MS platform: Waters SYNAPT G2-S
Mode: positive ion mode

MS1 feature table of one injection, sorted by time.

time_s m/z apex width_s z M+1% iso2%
743 822.4233 1.5e3 51 - - -
748 843.4230 2.4e3 30 - - -
748 821.7536 2.2e3 26 - - -
748 646.3181 1.7e3 54 - - -
748 822.5591 1.5e3 26 - - -
752 816.2384 2.4e3 38 - - -
752 819.1146 1.7e3 30 - - -
757 813.3613 2.4e3 63 2 109 -
757 844.1597 2.3e3 47 - - -
757 848.4192 1.8e3 51 - - -
757 760.4019 1.7e3 59 - - -
757 844.6827 1.3e3 30 - - -
757 810.9516 1.1e3 17 - - -
760 844.5906 2.2e3 38 - - -
760 812.6878 2.2e3 59 - - -
760 812.6203 1.8e3 42 - - -
760 765.3941 1.6e3 25 - - -
760 841.3177 1.6e3 30 - - -
760 812.1064 1.5e3 51 - - -
765 830.2935 2.5e3 98 - - -
765 830.0019 2.4e3 37 - - -
765 161.1283 2.3e3 30 - - -
765 838.4227 2.2e3 42 - - -
765 831.4582 1.9e3 51 - - -
765 830.0990 1.8e3 38 3 212 -
765 848.2258 1.5e3 47 - - -
765 831.7440 1.4e3 33 - - -
769 781.6847 2.3e3 16 - - -
769 830.7201 2.3e3 33 - - -
773 515.7636 2.3e3 21 - - -
778 831.4162 2.3e3 68 - - -
778 751.2217 1.4e3 33 - - -
781 813.3046 1.9e3 52 2 77 -
781 815.3045 1.8e3 59 - - -
786 816.4232 1.4e3 56 - - -
790 838.8517 2.4e3 46 - - -
790 845.3936 2.2e3 33 - - -
790 303.2024 2.1e3 17 - - -
795 818.0519 2.1e3 46 - - -
795 828.6859 1.8e3 42 - - -
802 816.3109 2.3e3 35 - - -
802 817.6963 2.2e3 68 - - -
802 746.1297 1.9e3 35 - - -
807 427.7315 2.4e3 30 - - -
811 818.7308 1.9e3 35 - - -
879 845.2978 2.3e3 30 - - -
885 794.7904 2.4e3 46 - - -
897 816.0486 2.4e3 46 - - -
914 638.9268 2.4e3 30 - - -
918 412.2470 2.5e3 26 - - -
918 189.1600 1.5e3 21 - - -
922 358.3059 1.7e3 17 - - -
922 323.1957 1.7e3 290 - - -
922 296.1694 1.6e3 45 - - -
927 325.1601 2.5e3 21 - - -
930 150.1125 2.1e3 79 - - -
930 166.1076 2.0e3 33 - - -
930 226.1432 1.1e3 67 - - -
930 224.1279 1.1e3 174 - - -
930 194.8865 1.1e3 37 - - -
935 179.0352 1.7e3 34 - - -
935 192.8887 1.0e3 41 - - -
935 307.2002 7.7e2 17 - - -
935 388.3933 7.1e2 24 - - -
935 269.2658 6.7e2 33 - - -
939 773.6023 2.0e3 29 1 69 -
939 766.6904 1.9e3 37 1 71 -
939 268.9778 1.7e3 71 - - -
939 759.5825 1.5e3 29 - - -
939 785.5985 1.5e3 21 - - -
939 747.5837 1.2e3 24 - - -
939 837.6020 1.0e3 50 - - -
939 409.2812 1.0e3 87 - - -
939 103.9559 9.1e2 140 - - -
939 122.9802 7.7e2 37 - - -
939 181.0325 7.6e2 34 - - -
944 221.0843 2.5e3 187 - - -
944 825.6347 2.2e3 17 - - -
944 754.6879 2.2e3 21 1 52 -
944 818.7239 1.9e3 17 1 49 -
944 400.9832 1.8e3 82 - - -
944 785.6555 1.3e3 21 - - -
944 324.9858 1.2e3 87 - - -
944 212.2368 1.1e3 34 - - -
944 487.5045 9.9e2 33 - - -
944 797.6563 8.4e2 16 - - -
944 513.4166 4.8e2 50 - - -
947 495.4380 2.0e3 45 - - -
947 787.6705 1.7e3 21 1 57 -
947 825.6925 1.5e3 29 - - -
947 599.4994 1.4e3 33 - - -
947 844.7373 1.1e3 46 - - -
947 211.9126 1.1e3 66 - - -
947 811.6766 1.1e3 16 - - -
947 475.0019 9.1e2 103 - - -
947 308.0252 7.2e2 58 - - -
947 290.1755 6.9e2 29 - - -
951 535.4703 2.5e3 37 1 26 -
951 813.6905 2.0e3 21 1 66 -
951 521.4528 1.7e3 29 1 36 -
951 120.9824 1.4e3 71 - - -
951 833.7396 1.3e3 33 - - -
951 839.7074 1.2e3 33 - - -
951 832.7420 1.1e3 66 - - -
951 309.1869 1.1e3 74 - - -
951 801.6984 1.0e3 29 - - -
951 237.0789 9.6e2 79 - - -
951 297.0446 7.8e2 41 - - -
951 578.1247 7.4e2 58 - - -
956 827.7066 2.5e3 24 1 36 -
956 509.4543 2.5e3 33 1 35 -
956 371.1001 2.1e3 63 - - -
956 416.0363 2.0e3 178 - - -
956 223.0632 1.9e3 82 - - -
956 556.4386 1.8e3 33 - - -
956 815.7034 1.6e3 29 1 82 -
956 841.7264 1.1e3 25 - - -
956 265.0193 9.4e2 58 - - -
956 701.4086 7.4e2 37 - - -
956 401.9843 6.8e2 87 - - -
956 451.3597 5.7e2 70 - - -
956 180.1014 4.9e2 34 - - -
959 846.7435 1.8e3 25 1 75 -
959 369.3501 1.7e3 58 - - -
959 505.1013 1.7e3 53 - - -
959 445.1183 1.5e3 70 - - -
959 802.6894 1.4e3 24 - - -
959 209.0115 1.2e3 104 - - -
959 547.4702 1.1e3 49 - - -
959 816.7046 1.1e3 37 - - -
959 171.1494 8.9e2 51 - - -
959 224.0632 7.8e2 54 - - -
959 250.9410 7.3e2 46 - - -
959 222.0851 5.9e2 24 - - -
959 773.5740 5.6e2 50 - - -
964 431.0851 2.3e3 100 1 34 -
964 833.6979 1.4e3 22 - - -
964 267.9672 9.7e2 58 - - -
964 695.5876 6.4e2 58 - - -
964 191.0012 6.4e2 70 - - -
964 328.9637 6.1e2 29 - - -
964 651.1424 5.8e2 41 - - -
968 829.7191 1.8e3 33 1 52 -
968 605.5463 1.7e3 42 - - -
968 591.5308 1.3e3 29 - - -
968 843.7336 1.1e3 25 - - -
968 209.9147 1.0e3 70 - - -
968 269.9655 8.4e2 53 - - -
968 328.2050 7.9e2 21 - - -
968 750.5260 6.8e2 42 - - -
973 638.6060 9.4e2 42 - - -
973 601.4681 7.8e2 25 - - -
973 565.5611 7.3e2 145 - - -
973 291.9935 6.9e2 116 - - -
973 376.2576 4.7e2 29 - - -
976 804.6595 1.0e3 21 - - -
976 256.2645 9.5e2 21 - - -
976 553.5056 8.2e2 29 - - -
976 446.1193 7.4e2 46 - - -
980 297.2165 1.6e3 153 - - -
980 578.5209 1.5e3 21 - - -
980 489.0538 1.4e3 206 - - -
980 166.1592 9.9e2 285 - - -
980 844.6703 8.9e2 37 - - -
980 696.4296 6.5e2 24 - - -
985 665.4527 1.0e3 53 - - -
985 563.5058 9.7e2 94 - - -
985 224.1647 9.3e2 190 - - -
985 758.5672 6.6e2 33 - - -
985 664.6214 5.3e2 25 - - -
988 760.5690 9.8e2 41 - - -
988 792.7046 9.5e2 116 - - -
988 540.1601 7.4e2 33 - - -
993 786.5974 2.0e3 211 - - -
993 325.2116 9.3e2 37 - - -
993 790.5961 8.6e2 29 - - -
993 252.1953 8.2e2 133 - - -
993 765.6715 6.6e2 54 - - -
993 502.3711 6.2e2 54 - - -
993 763.5450 5.9e2 78 - - -
993 445.2627 5.9e2 53 - - -
997 696.6457 1.7e3 79 1 50 -
997 600.4657 1.4e3 123 - - -
997 523.5978 1.2e3 62 - - -
997 399.3567 1.1e3 33 - - -
997 688.5161 1.1e3 50 - - -
997 584.4699 1.1e3 239 - - -
997 615.1769 9.9e2 78 - - -
997 540.4431 8.9e2 174 - - -
997 700.5628 7.5e2 92 - - -
997 835.5889 7.1e2 91 - - -
997 658.5035 6.6e2 24 - - -
997 357.2105 6.6e2 70 - - -
1002 149.0234 2.4e3 269 - - -
1002 710.2025 2.0e3 62 1 57 -
1002 288.2893 1.6e3 25 - - -
1002 512.4142 1.4e3 95 - - -
1002 693.1797 1.2e3 21 - - -
1002 628.4960 1.2e3 95 - - -
1002 150.1127 1.1e3 83 - - -
